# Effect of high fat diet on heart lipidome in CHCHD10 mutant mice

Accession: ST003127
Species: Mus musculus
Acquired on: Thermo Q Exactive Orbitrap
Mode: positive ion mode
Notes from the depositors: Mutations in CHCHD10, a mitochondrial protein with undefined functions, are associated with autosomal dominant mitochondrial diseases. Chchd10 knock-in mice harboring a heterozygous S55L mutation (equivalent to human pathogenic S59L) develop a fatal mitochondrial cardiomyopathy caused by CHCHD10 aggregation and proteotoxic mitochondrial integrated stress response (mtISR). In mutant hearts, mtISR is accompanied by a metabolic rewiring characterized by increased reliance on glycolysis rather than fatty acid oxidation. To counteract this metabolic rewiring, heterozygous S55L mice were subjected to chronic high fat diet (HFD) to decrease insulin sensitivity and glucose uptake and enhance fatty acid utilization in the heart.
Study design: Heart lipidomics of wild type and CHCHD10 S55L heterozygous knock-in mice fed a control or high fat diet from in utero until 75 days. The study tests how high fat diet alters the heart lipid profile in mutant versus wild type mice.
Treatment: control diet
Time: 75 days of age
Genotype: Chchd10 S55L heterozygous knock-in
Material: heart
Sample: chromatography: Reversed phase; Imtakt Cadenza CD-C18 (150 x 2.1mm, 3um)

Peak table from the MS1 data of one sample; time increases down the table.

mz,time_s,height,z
594.5820,1058,5.8e5,-
883.5860,1059,6.4e5,-
756.5495,1059,6.2e5,-
888.6363,1059,6.1e5,-
848.6135,1062,1.3e6,-
804.5518,1063,3.9e6,1
849.6473,1063,3.4e6,1
786.4817,1063,3.4e6,1
536.5034,1063,3.2e6,1
508.2817,1063,3.0e6,1
364.2604,1063,1.4e6,-
882.5838,1063,1.3e6,-
843.6571,1063,9.1e5,-
731.5194,1063,7.2e5,-
654.5520,1063,7.1e5,-
780.4920,1063,6.5e5,-
518.4927,1064,4.7e6,1
886.6293,1064,2.7e6,1
385.2731,1064,2.6e6,1
526.2926,1064,2.0e6,1
749.4731,1064,1.9e6,-
747.6011,1065,3.4e6,-
805.6419,1065,1.3e6,-
532.4104,1065,9.6e5,-
800.5183,1065,7.1e5,-
807.6368,1066,3.1e6,1
876.6648,1066,1.0e6,-
633.5230,1067,3.2e6,1
390.2763,1067,6.4e5,-
531.4070,1068,2.5e6,-
755.5421,1068,6.8e5,-
812.4992,1070,2.1e6,1
860.5431,1070,1.3e6,1
780.6333,1070,9.8e5,-
954.6065,1071,2.3e6,1
764.5544,1071,1.1e6,-
591.5341,1072,1.7e6,-
754.5385,1073,1.7e6,-
592.5381,1073,1.2e6,-
858.5865,1075,4.9e6,-
915.5976,1075,4.7e6,1
873.5572,1078,2.6e6,-
911.5629,1078,2.5e6,-
625.5194,1079,3.3e6,1
835.4723,1080,3.2e6,-
609.5246,1080,1.5e6,-
536.1646,1081,3.5e6,1
753.5540,1081,3.3e6,-
570.5475,1082,3.4e6,1
800.5552,1082,1.5e6,-
601.5182,1082,1.4e6,-
856.5392,1082,7.1e5,-
788.5150,1083,2.5e6,1
765.5266,1083,1.1e6,-
733.5471,1084,2.9e6,-
780.5907,1084,2.6e6,1
651.5328,1084,1.6e6,-
577.5179,1084,1.1e6,-
436.7763,1084,1.0e6,-
791.5760,1086,1.8e6,-
892.6556,1086,8.0e5,-
767.5766,1087,3.1e6,-
814.5330,1087,2.5e6,-
904.5899,1087,8.5e5,-
531.4069,1088,1.8e6,-
372.3183,1088,9.3e5,-
730.5396,1089,1.7e6,-
807.5702,1089,1.2e6,-
502.2921,1089,8.0e5,-
364.2606,1089,7.8e5,-
508.5811,1090,4.7e6,1
806.6047,1090,3.5e6,1
849.6169,1090,2.0e6,-
484.2819,1090,1.0e6,-
862.5582,1090,9.7e5,-
547.3990,1090,8.5e5,-
388.3417,1090,7.8e5,-
583.5078,1091,2.3e6,1
863.6342,1091,2.1e6,-
674.5126,1091,1.4e6,-
780.5536,1093,3.7e6,1
757.6214,1093,2.9e6,-
762.5387,1094,3.4e6,1
864.5719,1097,2.3e6,-
745.5577,1097,1.5e6,-
512.5301,1098,4.2e6,-
530.5407,1098,3.1e6,-
780.5880,1099,2.0e6,-
495.5252,1101,1.2e6,-
821.5869,1102,2.1e6,-
509.5034,1102,9.4e5,-
848.5549,1104,4.4e6,1
822.6268,1104,2.2e6,-
368.3880,1104,8.3e5,-
863.6335,1106,2.1e6,-
806.5673,1107,2.7e6,-
369.3512,1110,2.4e6,-
872.5984,1111,4.3e6,1
766.5730,1111,1.8e6,-
531.4069,1111,8.2e5,-
770.5598,1112,3.1e6,-
904.6036,1112,2.3e6,-
797.6183,1112,1.4e6,-
830.5063,1113,3.2e6,-
879.6561,1113,1.9e6,1
383.3301,1114,8.9e5,-
815.6220,1115,4.7e6,-
631.5657,1115,3.2e6,-
769.5953,1125,1.6e6,-
728.5558,1126,4.0e6,1
876.5917,1126,3.3e6,-
802.5716,1127,2.7e6,-
922.6174,1127,2.1e6,-
772.5233,1128,3.4e6,-
702.5451,1128,2.8e6,1
749.5295,1128,2.1e6,-
756.5508,1129,2.4e6,1
785.5873,1129,2.4e6,-
832.5826,1129,2.2e6,-
513.5366,1129,1.8e6,-
844.6517,1129,1.4e6,-
577.5196,1132,4.3e6,1
809.6492,1132,3.9e6,-
732.6076,1132,3.8e6,-
682.5382,1132,3.5e6,1
740.5214,1132,2.4e6,-
759.5730,1132,1.9e6,-
888.6455,1132,1.8e6,-
784.6638,1134,1.8e6,-
341.3047,1134,6.3e5,-
806.5105,1135,2.7e6,1
738.5435,1136,4.6e6,1
855.6570,1136,2.2e6,1
807.5734,1137,3.3e6,-
653.5493,1137,2.0e6,-
841.6383,1138,2.1e6,-
820.5824,1138,1.4e6,-
791.6127,1140,1.6e6,-
657.5798,1140,6.7e5,-
926.6089,1141,3.0e6,1
728.6011,1142,1.6e6,-
388.3413,1142,5.1e5,-
858.5968,1143,3.9e6,1
721.5812,1143,1.2e6,-
809.5849,1144,2.9e6,-
850.5721,1144,2.5e6,1
669.3333,1144,1.4e6,-
772.5820,1145,4.5e6,1
766.5707,1145,1.9e6,-
832.5816,1145,1.6e6,1
749.5308,1145,1.4e6,-
531.5464,1145,7.8e5,-
647.5030,1146,9.8e5,-
792.6248,1148,4.3e6,1
786.5402,1148,2.2e6,-
884.5991,1148,1.4e6,-
793.5889,1148,6.6e5,-
725.5294,1149,9.5e5,-
767.5742,1149,7.1e5,-
790.5626,1150,1.2e6,-
808.6210,1150,1.0e6,-
550.6280,1150,1.0e6,-
845.6746,1151,4.4e6,1
831.6551,1151,2.2e6,1
783.5130,1151,1.4e6,-
829.6770,1151,1.3e6,1
728.5571,1151,9.0e5,-
924.6309,1151,3.7e5,-
818.6033,1152,1.4e6,-
852.6369,1152,1.2e6,-
264.2682,1152,3.1e5,-
635.5390,1153,4.0e6,1
502.4979,1153,1.7e6,-
385.2733,1153,1.2e6,-
639.6393,1153,8.6e5,-
582.5087,1154,3.8e6,1
508.2821,1154,1.1e6,1
532.4111,1154,9.9e5,-
782.5119,1156,2.5e6,-
1004.7935,1156,2.2e6,1
522.5970,1156,2.1e6,1
877.6766,1156,1.8e6,-
560.5010,1156,1.5e6,-
547.4724,1156,1.1e6,-
714.5427,1156,1.0e6,-
611.5400,1156,9.4e5,-
625.6235,1156,6.6e5,-
726.5441,1157,2.6e6,-
842.5883,1157,1.3e6,-
526.2926,1157,8.8e5,-
756.5509,1157,7.4e5,-
392.2912,1157,7.0e5,-
735.6593,1157,6.1e5,-
774.5437,1158,2.7e6,1
768.5834,1158,2.3e6,1
684.5551,1158,1.7e6,1
814.5124,1158,1.6e6,1
848.6508,1158,1.1e6,1
868.6040,1158,6.2e5,-
888.6464,1159,3.0e6,1
